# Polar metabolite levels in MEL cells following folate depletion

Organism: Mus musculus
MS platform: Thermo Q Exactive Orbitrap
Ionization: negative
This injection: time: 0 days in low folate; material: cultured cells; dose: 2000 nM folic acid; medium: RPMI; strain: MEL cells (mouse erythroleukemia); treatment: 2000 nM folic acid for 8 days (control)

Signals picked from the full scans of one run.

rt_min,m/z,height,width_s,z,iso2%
5.60,193.087,3.6e4,13,-,-
5.60,128.072,3.5e4,24,-,-
5.60,173.046,3.2e4,19,-,-
5.62,116.960,4.0e5,32,-,-
5.62,155.002,2.7e5,11,-,-
5.62,88.996,1.9e5,17,-,-
5.62,159.067,1.2e5,7,-,-
5.62,288.121,6.6e4,58,-,-
5.62,184.962,5.7e4,11,-,-
5.62,162.961,4.7e4,27,-,-
5.62,196.026,4.6e4,20,-,-
5.62,96.009,3.4e4,17,-,-
5.65,193.072,4.1e5,17,-,-
5.65,259.964,6.3e4,29,-,-
5.65,209.990,4.5e4,126,-,-
5.67,253.093,4.9e4,13,-,-
5.67,330.132,4.8e4,53,-,-
5.67,225.150,4.1e4,62,-,-
5.67,179.072,3.4e4,10,-,-
5.67,128.971,2.7e4,27,-,-
5.67,201.078,2.6e4,17,-,-
5.70,221.013,2.3e5,6,-,-
5.70,156.944,1.5e5,63,-,-
5.70,257.090,1.3e5,16,-,-
5.70,173.027,6.2e4,47,-,-
5.70,170.083,5.6e4,39,-,-
5.70,269.140,3.6e4,14,-,-
5.70,150.002,3.5e4,10,-,-
5.74,214.084,6.3e4,10,-,-
5.74,190.008,4.8e4,11,-,-
5.74,250.145,4.3e4,26,-,-
5.74,129.069,2.5e4,11,-,-
5.77,72.970,8.3e4,221,-,-
5.77,154.052,4.1e4,13,-,-
5.79,89.048,1.4e5,29,-,-
5.82,107.037,5.4e5,6,-,-
5.82,132.057,3.1e5,9,-,-
5.82,89.003,1.6e5,24,-,-
5.82,121.052,1.5e5,6,-,-
5.82,250.040,9.4e4,66,-,-
5.82,122.036,8.1e4,10,-,-
5.82,110.036,6.7e4,19,-,-
5.82,191.108,5.9e4,30,-,-
5.82,270.976,4.9e4,27,-,-
5.82,145.034,4.3e4,55,-,-
5.84,125.047,1.8e5,9,-,-
5.84,125.900,1.6e5,24,-,-
5.84,129.057,1.2e5,9,-,-
5.84,99.020,4.2e4,16,-,-
5.86,232.925,2.1e5,6,-,-
5.86,288.987,7.3e4,55,-,-
5.86,140.036,4.6e4,40,-,-
5.86,136.992,4.3e4,19,-,-
5.86,114.056,3.8e4,19,-,-
5.86,366.020,3.5e4,17,-,-
5.86,173.119,3.4e4,14,-,-
5.89,99.045,4.2e4,20,-,-
5.89,321.212,3.4e4,9,-,-
5.91,125.047,3.0e5,11,-,-
5.91,274.021,4.7e4,29,-,-
5.91,98.967,4.3e4,17,-,-
5.94,142.999,3.0e5,9,-,-
5.94,213.002,1.5e5,65,-,-
5.94,216.020,4.7e4,30,-,-
5.96,232.925,4.4e5,6,-,-
5.96,189.047,3.1e5,49,-,-
5.96,125.901,1.6e5,16,-,-
5.96,130.082,1.5e5,11,-,-
5.96,173.958,1.1e5,16,-,-
5.96,114.025,9.9e4,20,-,-
5.96,258.080,8.5e4,23,-,-
5.96,130.094,7.6e4,11,-,-
5.96,821.580,5.1e4,10,-,-
5.96,127.077,4.9e4,30,-,-
5.96,187.128,4.9e4,27,-,-
5.96,247.064,4.0e4,13,-,-
5.98,304.105,4.1e4,19,-,-
6.01,130.093,2.0e5,16,-,-
6.01,161.065,9.4e4,32,-,-
6.03,352.090,1.2e5,19,-,-
6.03,334.079,8.1e4,16,-,-
6.03,89.015,6.4e4,36,-,-
6.03,130.127,6.4e4,16,-,-
6.03,182.989,5.6e4,20,-,-
6.03,238.109,4.5e4,11,-,-
6.03,136.108,3.4e4,11,-,-
6.03,199.062,3.4e4,10,-,-
6.05,89.033,6.1e4,36,-,-
6.05,89.036,4.8e4,19,-,-
6.05,134.866,3.6e4,23,-,-
6.08,102.020,4.6e5,10,-,-
6.08,148.044,1.0e5,6,-,-
6.08,146.025,6.8e4,16,-,-
6.10,89.053,1.8e5,42,-,-
6.10,267.074,1.1e5,21,-,-
6.10,232.047,9.6e4,60,-,-
6.10,327.181,4.5e4,23,-,-
6.13,114.937,2.4e5,16,-,-
6.13,217.017,2.0e5,7,-,-
6.13,159.030,7.7e4,23,-,-
6.13,216.020,5.7e4,22,-,-
6.15,137.004,4.7e4,14,-,-
6.15,113.061,4.3e4,24,-,-
6.15,219.015,4.2e4,13,-,-
6.15,118.958,3.3e4,17,-,-
6.20,216.015,1.1e5,72,-,-
6.20,203.038,5.5e4,14,-,-
6.22,87.009,5.2e5,17,-,-
6.22,89.002,1.4e5,26,-,-
6.22,152.036,7.7e4,47,-,-
6.22,166.997,7.6e4,42,-,-
6.22,385.004,5.3e4,7,-,-
6.22,186.974,4.1e4,14,-,-
6.25,291.043,1.7e5,22,-,-
6.25,349.032,1.5e5,22,-,-
6.25,172.026,1.5e5,87,-,-
6.25,112.004,9.6e4,24,-,-
6.25,74.025,8.1e4,60,-,-
6.25,128.970,6.0e4,24,-,-
6.25,147.067,5.6e4,13,-,-
6.25,149.945,4.6e4,26,-,-
6.27,281.052,4.5e5,26,-,-
6.27,379.017,2.1e5,27,-,-
6.27,481.066,1.6e5,23,-,-
6.27,233.048,1.5e5,35,-,-
6.27,308.987,1.1e5,22,-,-
6.27,142.015,9.3e4,46,-,-
6.27,405.031,6.8e4,12,-,-
6.27,313.019,5.3e4,12,-,-
6.27,158.127,5.3e4,10,-,-
6.27,287.006,5.0e4,36,-,-
6.29,129.024,1.7e5,29,-,-
6.29,133.015,1.5e5,30,-,-
6.29,152.981,1.1e5,50,-,-
6.29,327.058,1.1e5,30,-,-
6.29,149.035,7.7e4,33,-,-
6.29,164.029,7.4e4,22,-,-
6.29,129.069,6.1e4,27,-,-
6.29,272.945,5.4e4,32,-,-
6.29,325.042,5.2e4,32,-,-
6.32,174.013,5.3e5,65,-,-
6.32,409.045,4.0e5,20,-,-
6.32,261.043,1.6e5,29,-,-
6.32,175.014,1.3e5,24,-,-
6.32,363.039,1.1e5,22,-,-
6.32,287.058,8.2e4,33,-,-
6.32,154.999,8.0e4,10,-,-
6.32,408.048,7.7e4,27,-,-
6.32,316.049,7.6e4,32,-,-
6.32,469.011,7.4e4,12,-,-
6.32,113.025,7.1e4,29,-,-
6.32,392.049,6.9e4,46,-,-
6.32,274.062,5.3e4,13,-,-
6.32,388.023,4.7e4,7,-,-
6.32,198.022,4.2e4,6,-,-
6.34,384.052,4.8e5,29,1,-
6.34,71.014,4.3e5,51,-,-
6.34,281.016,4.1e5,22,-,-
6.34,385.027,3.4e5,27,-,-
6.34,321.047,2.9e5,32,-,-
6.34,369.009,2.7e5,26,1,-
6.34,199.013,1.9e5,46,-,-
6.34,287.022,1.2e5,27,-,-
6.34,151.002,9.7e4,30,-,-
6.34,389.018,9.3e4,30,-,-
6.34,377.055,9.1e4,19,-,-
6.34,305.033,8.9e4,22,-,-
6.34,271.027,8.2e4,29,-,-
6.34,212.018,7.0e4,17,-,-
6.34,325.019,6.6e4,29,-,-
6.34,213.117,5.1e4,7,-,-
6.34,270.947,5.0e4,38,-,-
6.34,282.056,5.0e4,14,-,-
6.34,277.182,4.8e4,19,-,-
6.34,209.990,4.6e4,35,-,-
6.37,194.992,5.4e5,29,-,-
6.37,115.021,3.9e5,52,-,-
6.37,288.054,3.4e5,32,-,-
6.37,192.999,2.2e5,30,-,-
6.37,125.900,2.0e5,33,-,-
6.37,373.023,2.0e5,33,-,-
6.37,290.946,1.7e5,27,-,-
6.37,275.059,1.4e5,16,-,-
6.37,73.030,1.4e5,48,-,-
6.37,353.038,1.3e5,26,-,-
6.37,191.011,1.2e5,16,-,-
6.37,390.983,1.1e5,42,-,-
6.37,162.041,8.6e4,24,-,-
6.37,121.032,6.7e4,68,-,-
6.37,275.041,5.7e4,26,-,-
6.37,99.020,5.2e4,14,-,-
6.37,232.052,4.7e4,19,-,-
6.37,145.003,3.5e4,16,-,-
6.39,263.041,5.7e5,39,1,-
6.39,221.013,4.3e5,12,-,-
6.39,255.013,2.5e5,71,-,-
6.39,200.021,2.0e5,50,-,-
6.39,367.016,1.9e5,36,-,-
6.39,280.068,1.6e5,27,-,-
6.39,272.039,8.1e4,27,-,-
